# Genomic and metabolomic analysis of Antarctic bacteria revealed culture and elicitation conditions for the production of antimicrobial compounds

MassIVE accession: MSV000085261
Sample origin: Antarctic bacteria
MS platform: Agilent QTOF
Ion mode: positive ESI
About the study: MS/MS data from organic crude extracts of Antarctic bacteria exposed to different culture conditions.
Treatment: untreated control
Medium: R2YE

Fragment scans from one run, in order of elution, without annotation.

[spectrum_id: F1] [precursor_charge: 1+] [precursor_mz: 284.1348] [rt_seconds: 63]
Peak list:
m=70.063 h=4
m=72.080 h=3
m=108.083 h=4
m=136.074 h=3
m=137.092 h=4
m=150.059 h=7
m=167.059 h=3
m=168.059 h=9
m=174.051 h=4
m=182.084 h=7
m=193.064 h=3
m=198.066 h=4
m=202.120 h=4
m=206.082 h=3
m=207.082 h=4
m=207.146 h=3
m=211.081 h=4
m=212.083 h=8
m=213.090 h=4
m=221.105 h=16
m=223.118 h=10
m=225.131 h=3
m=226.089 h=5
m=237.099 h=18
m=238.099 h=9
m=239.123 h=5
m=240.083 h=14
m=242.094 h=3
m=248.084 h=6
m=249.101 h=100
m=250.101 h=26
m=256.113 h=3
m=266.131 h=4
m=267.112 h=39
m=268.114 h=34
m=284.135 h=15

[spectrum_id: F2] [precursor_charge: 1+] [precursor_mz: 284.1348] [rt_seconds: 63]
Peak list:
m=81.041 h=6
m=96.077 h=6
m=117.047 h=6
m=122.056 h=9
m=140.048 h=10
m=141.052 h=6
m=154.062 h=12
m=165.070 h=9
m=167.057 h=58
m=168.065 h=27
m=169.071 h=18
m=170.076 h=24
m=179.067 h=5
m=181.085 h=6
m=182.083 h=88
m=183.078 h=7
m=194.068 h=14
m=194.081 h=8
m=195.086 h=11
m=196.083 h=5
m=206.082 h=62
m=207.086 h=10
m=208.093 h=6
m=209.103 h=32
m=210.111 h=6
m=211.091 h=5
m=212.084 h=17
m=218.084 h=11
m=219.088 h=25
m=220.094 h=9
m=221.106 h=100
m=223.119 h=15
m=231.087 h=5
m=240.065 h=7
m=244.074 h=5
m=249.101 h=20

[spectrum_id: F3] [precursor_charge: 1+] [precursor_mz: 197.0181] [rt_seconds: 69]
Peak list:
m=99.023 h=55
m=132.038 h=56
m=139.001 h=70
m=155.045 h=10
m=155.105 h=52
m=158.056 h=100
m=158.093 h=20
m=172.032 h=81
m=185.078 h=39

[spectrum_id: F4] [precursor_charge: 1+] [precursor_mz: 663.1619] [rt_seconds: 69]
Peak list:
m=197.020 h=100
m=197.072 h=2
m=198.022 h=11
m=343.077 h=15
m=344.081 h=3

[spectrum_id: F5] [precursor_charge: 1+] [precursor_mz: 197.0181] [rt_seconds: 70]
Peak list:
m=116.045 h=6
m=142.026 h=14
m=197.015 h=100

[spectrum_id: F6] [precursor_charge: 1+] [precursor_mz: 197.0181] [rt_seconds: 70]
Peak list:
m=65.035 h=18
m=116.040 h=4
m=137.003 h=100
m=152.057 h=54
m=170.074 h=64

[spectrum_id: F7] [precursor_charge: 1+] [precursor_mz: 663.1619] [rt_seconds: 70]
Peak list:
m=197.019 h=70
m=197.215 h=1
m=279.122 h=2
m=343.074 h=100
m=343.137 h=2
m=344.031 h=5
m=344.077 h=15
m=345.091 h=8
m=345.116 h=3
m=375.094 h=2
m=393.132 h=1
m=517.111 h=6
m=518.110 h=7
m=519.119 h=1
m=521.117 h=3
m=524.148 h=1
m=663.168 h=41

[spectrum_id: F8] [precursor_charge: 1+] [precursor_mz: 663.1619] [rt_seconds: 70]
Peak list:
m=169.047 h=5
m=170.051 h=5
m=197.017 h=100
m=197.844 h=2
m=198.021 h=12
m=199.023 h=2
m=343.074 h=17
m=344.078 h=7
m=344.106 h=1
m=345.096 h=3
m=346.084 h=2
m=355.065 h=2
m=390.108 h=1
m=501.096 h=3
m=517.090 h=2

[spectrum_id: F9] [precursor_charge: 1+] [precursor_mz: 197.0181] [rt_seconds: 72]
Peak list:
m=94.977 h=87
m=137.069 h=25
m=138.123 h=100
m=152.057 h=52
m=153.062 h=31
m=155.080 h=60
m=156.990 h=100

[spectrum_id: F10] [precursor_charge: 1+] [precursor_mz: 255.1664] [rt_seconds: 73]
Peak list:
m=56.049 h=4
m=56.967 h=10
m=57.037 h=3
m=70.063 h=11
m=84.080 h=3
m=86.096 h=3
m=97.061 h=8
m=106.066 h=5
m=130.062 h=3
m=130.121 h=43
m=140.069 h=4
m=146.088 h=3
m=147.091 h=6
m=157.078 h=7
m=158.112 h=4
m=159.115 h=6
m=166.123 h=6
m=167.068 h=4
m=169.021 h=3
m=171.077 h=7
m=184.077 h=4
m=186.102 h=100
m=187.102 h=7
m=200.108 h=7
m=209.163 h=3
m=212.095 h=5
m=212.128 h=4
m=213.077 h=5
m=214.097 h=6
m=227.114 h=4
m=228.057 h=3
m=228.209 h=4
m=230.093 h=4
m=236.863 h=8
m=237.160 h=6
m=239.081 h=3

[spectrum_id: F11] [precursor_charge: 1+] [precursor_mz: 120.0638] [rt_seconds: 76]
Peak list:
m=51.010 h=43
m=54.020 h=12
m=55.039 h=10
m=56.036 h=100
m=65.024 h=27
m=66.035 h=4
m=67.014 h=30
m=77.024 h=56
m=78.029 h=46
m=80.033 h=4
m=91.039 h=30
m=103.040 h=3
m=106.049 h=12

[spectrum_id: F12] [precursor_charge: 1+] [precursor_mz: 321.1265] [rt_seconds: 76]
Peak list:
m=86.080 h=26
m=128.088 h=100
m=163.038 h=10
m=176.057 h=7
m=189.233 h=9
m=196.083 h=9
m=269.179 h=14
m=275.157 h=18
m=280.095 h=15
m=303.047 h=32
m=306.972 h=8
m=307.041 h=16

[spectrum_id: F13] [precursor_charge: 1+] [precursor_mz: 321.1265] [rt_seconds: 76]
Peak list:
m=126.099 h=23
m=128.088 h=100
m=129.096 h=61
m=146.039 h=21
m=149.002 h=34
m=152.093 h=57
m=159.068 h=53
m=162.077 h=24
m=163.105 h=53
m=165.089 h=26
m=200.048 h=28
m=208.072 h=23
m=234.091 h=23
m=258.997 h=14
m=261.049 h=16
m=275.077 h=11
m=278.109 h=30
m=281.098 h=28
m=294.068 h=24
m=303.150 h=42
m=304.084 h=30
m=305.094 h=26
m=307.046 h=22

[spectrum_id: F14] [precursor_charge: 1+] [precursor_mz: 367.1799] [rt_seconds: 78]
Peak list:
m=213.087 h=26
m=224.057 h=14
m=237.082 h=33
m=247.063 h=14
m=249.050 h=13
m=249.091 h=7
m=262.047 h=15
m=267.093 h=100
m=267.982 h=5
m=268.109 h=15
m=284.019 h=7
m=299.030 h=27
m=309.144 h=7
m=327.023 h=32
m=327.047 h=24
m=339.130 h=8
m=349.021 h=9
m=349.111 h=15
m=349.147 h=11
m=350.061 h=4
m=350.143 h=4
m=350.223 h=5
m=351.007 h=5
m=351.033 h=13

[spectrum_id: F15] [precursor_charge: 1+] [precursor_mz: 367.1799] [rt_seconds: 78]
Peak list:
m=80.023 h=60
m=98.029 h=75
m=103.022 h=42
m=129.033 h=64
m=136.988 h=5
m=169.000 h=57
m=198.963 h=18
m=210.054 h=23
m=221.091 h=28
m=235.090 h=10
m=236.046 h=100
m=236.087 h=70
m=238.093 h=55
m=252.076 h=40
m=252.984 h=84
m=279.051 h=64
m=293.064 h=58

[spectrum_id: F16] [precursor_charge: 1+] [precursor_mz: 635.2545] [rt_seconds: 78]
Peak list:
m=119.898 h=19
m=309.015 h=18
m=330.997 h=17
m=403.055 h=28
m=404.060 h=26
m=421.068 h=51
m=439.080 h=89
m=440.078 h=100
m=474.225 h=19
m=484.985 h=13
m=505.174 h=19
m=552.306 h=15
m=575.093 h=10
m=580.990 h=10
m=590.078 h=14
m=617.996 h=14

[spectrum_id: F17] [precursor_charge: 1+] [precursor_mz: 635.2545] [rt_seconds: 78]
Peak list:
m=125.024 h=3
m=140.041 h=5
m=166.048 h=2
m=201.032 h=2
m=210.931 h=9
m=211.927 h=3
m=223.065 h=3
m=237.973 h=2
m=263.961 h=3
m=266.002 h=2
m=291.990 h=4
m=301.081 h=3
m=304.076 h=2
m=309.014 h=20
m=311.012 h=4
m=316.957 h=2
m=319.001 h=15
m=335.994 h=5
m=337.019 h=2
m=365.009 h=2
m=377.072 h=2
m=393.044 h=3
m=393.076 h=2
m=396.099 h=2
m=403.066 h=5
m=404.061 h=4
m=413.099 h=2
m=421.074 h=26
m=422.071 h=5
m=423.069 h=3
m=439.085 h=100
m=440.082 h=18
m=441.086 h=7
m=442.087 h=4
m=459.150 h=3
m=617.219 h=2

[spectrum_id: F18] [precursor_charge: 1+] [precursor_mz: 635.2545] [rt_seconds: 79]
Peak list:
m=276.084 h=1
m=316.373 h=1
m=343.045 h=1
m=365.031 h=1
m=394.116 h=1
m=421.101 h=3
m=439.121 h=1
m=441.117 h=1
m=453.873 h=1
m=589.154 h=1
m=632.497 h=1
m=635.260 h=100

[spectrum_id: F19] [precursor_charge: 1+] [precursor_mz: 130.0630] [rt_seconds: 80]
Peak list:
m=51.022 h=30
m=52.025 h=4
m=58.064 h=34
m=76.027 h=1
m=77.038 h=100
m=79.053 h=7
m=91.053 h=3
m=93.056 h=6
m=102.043 h=7
m=102.963 h=4
m=117.057 h=5
m=130.063 h=2

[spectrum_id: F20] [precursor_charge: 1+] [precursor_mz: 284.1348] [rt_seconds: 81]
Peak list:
m=70.061 h=15
m=84.050 h=9
m=85.062 h=19
m=91.053 h=15
m=93.069 h=4
m=109.066 h=9
m=124.041 h=5
m=128.073 h=5
m=128.105 h=8
m=130.063 h=100
m=131.067 h=35
m=138.997 h=5
m=140.067 h=7
m=142.016 h=7
m=151.020 h=10
m=155.079 h=7
m=156.079 h=5
m=159.018 h=4
m=159.083 h=8
m=163.015 h=10
m=169.079 h=9
m=170.060 h=10
m=180.042 h=16
m=195.049 h=5
m=198.017 h=10
m=200.065 h=9
m=203.089 h=6
m=212.090 h=8
m=223.091 h=7
m=228.103 h=25
m=241.094 h=6
m=242.093 h=5
m=244.137 h=3
m=256.118 h=11
m=267.117 h=4
m=271.124 h=8

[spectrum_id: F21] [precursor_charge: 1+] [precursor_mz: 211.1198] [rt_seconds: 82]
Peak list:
m=69.068 h=61
m=70.068 h=55
m=86.098 h=87
m=95.056 h=59
m=99.079 h=29
m=114.090 h=64
m=123.005 h=35
m=127.022 h=56
m=131.083 h=30
m=137.093 h=11
m=139.080 h=49
m=141.095 h=65
m=145.061 h=36
m=154.119 h=51
m=157.084 h=25
m=158.092 h=100
m=168.078 h=34
m=169.060 h=75
m=169.093 h=30
m=171.987 h=37
m=183.080 h=21
m=183.142 h=38
m=185.055 h=67
m=185.083 h=45
m=185.107 h=75
m=186.091 h=33
m=186.114 h=25
m=186.214 h=12
m=195.092 h=43
m=196.070 h=16
m=202.115 h=46

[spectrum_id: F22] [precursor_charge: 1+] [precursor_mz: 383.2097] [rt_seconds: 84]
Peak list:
m=72.088 h=8
m=116.046 h=7
m=121.025 h=19
m=121.084 h=20
m=128.104 h=23
m=141.068 h=17
m=142.074 h=15
m=148.056 h=9
m=149.068 h=15
m=151.072 h=10
m=153.057 h=9
m=153.115 h=14
m=163.068 h=10
m=165.064 h=21
m=173.064 h=8
m=178.060 h=11
m=181.072 h=8
m=197.109 h=11
m=205.155 h=14
m=228.105 h=9
m=230.077 h=8
m=238.979 h=9
m=247.080 h=13
m=253.074 h=9
m=256.098 h=11
m=257.105 h=72
m=258.113 h=100
m=259.044 h=16
m=259.113 h=24
m=278.107 h=10
m=294.063 h=8
m=310.095 h=8
m=312.130 h=9
m=341.119 h=11
m=347.195 h=7
m=368.131 h=7

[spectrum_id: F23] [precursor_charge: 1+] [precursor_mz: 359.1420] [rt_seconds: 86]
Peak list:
m=137.021 h=1
m=138.025 h=2
m=162.999 h=25
m=164.004 h=2
m=201.125 h=4
m=202.125 h=2
m=206.049 h=1
m=219.134 h=6
m=277.089 h=1
m=283.084 h=1
m=285.074 h=1
m=288.086 h=1
m=295.124 h=1
m=301.156 h=1
m=323.132 h=1
m=341.136 h=13
m=342.139 h=4
m=343.128 h=1
m=359.145 h=100

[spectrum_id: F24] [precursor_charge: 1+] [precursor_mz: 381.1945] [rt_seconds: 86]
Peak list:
m=150.028 h=2
m=174.048 h=4
m=197.023 h=3
m=240.092 h=3
m=253.139 h=6
m=318.151 h=5
m=325.194 h=3
m=339.965 h=4
m=379.692 h=1
m=381.197 h=100

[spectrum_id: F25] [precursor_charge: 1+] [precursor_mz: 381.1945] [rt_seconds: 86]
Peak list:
m=84.085 h=15
m=86.098 h=28
m=95.042 h=9
m=98.059 h=100
m=119.064 h=64
m=159.059 h=98
m=160.084 h=43
m=163.036 h=8
m=163.993 h=33
m=189.099 h=61
m=196.095 h=39
m=202.125 h=18
m=206.117 h=19
m=211.086 h=36
m=213.070 h=9
m=216.053 h=12
m=242.111 h=33
m=249.095 h=34
m=314.133 h=33
m=319.134 h=24
m=334.112 h=19

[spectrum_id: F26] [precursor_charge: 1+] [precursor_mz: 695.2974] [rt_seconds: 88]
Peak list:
m=358.687 h=3
m=359.140 h=62
m=492.150 h=7
m=695.303 h=100

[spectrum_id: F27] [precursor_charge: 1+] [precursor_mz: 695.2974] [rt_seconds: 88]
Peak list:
m=229.111 h=22
m=358.685 h=3
m=359.070 h=15
m=359.145 h=100
m=360.146 h=16
m=581.120 h=10
m=677.231 h=14
m=695.300 h=15

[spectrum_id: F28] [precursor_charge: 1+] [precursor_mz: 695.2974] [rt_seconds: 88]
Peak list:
m=183.109 h=12
m=201.120 h=6
m=341.138 h=23
m=359.144 h=100
m=360.101 h=2
m=360.154 h=55
m=361.145 h=12
m=365.231 h=5
m=375.103 h=2
m=381.088 h=11

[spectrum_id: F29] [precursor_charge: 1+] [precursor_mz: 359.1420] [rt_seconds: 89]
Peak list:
m=162.998 h=12
m=181.066 h=1
m=213.072 h=3
m=231.172 h=5
m=253.041 h=2
m=268.081 h=4
m=274.031 h=1
m=297.027 h=1
m=314.143 h=2
m=315.186 h=5
m=316.080 h=3
m=317.166 h=1
m=329.056 h=12
m=329.356 h=2
m=330.060 h=4
m=332.155 h=3
m=341.125 h=1
m=341.149 h=5
m=342.993 h=5
m=344.150 h=1
m=357.082 h=1
m=359.143 h=100

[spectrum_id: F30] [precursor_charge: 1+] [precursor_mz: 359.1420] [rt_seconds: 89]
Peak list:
m=71.046 h=19
m=125.034 h=11
m=162.998 h=11
m=165.094 h=6
m=182.090 h=8
m=187.093 h=6
m=190.079 h=6
m=195.031 h=15
m=200.099 h=27
m=201.125 h=10
m=202.122 h=9
m=203.052 h=17
m=203.075 h=22
m=204.082 h=9
m=209.090 h=10
m=218.167 h=9
m=219.129 h=41
m=230.120 h=26
m=231.077 h=7
m=259.126 h=6
m=263.099 h=13
m=270.152 h=25
m=285.070 h=6
m=293.059 h=7
m=299.165 h=7
m=301.066 h=11
m=313.150 h=20
m=315.127 h=15
m=320.161 h=11
m=329.058 h=41
m=330.060 h=14
m=341.140 h=27
m=342.130 h=9
m=343.159 h=20
m=345.098 h=11
m=359.144 h=100
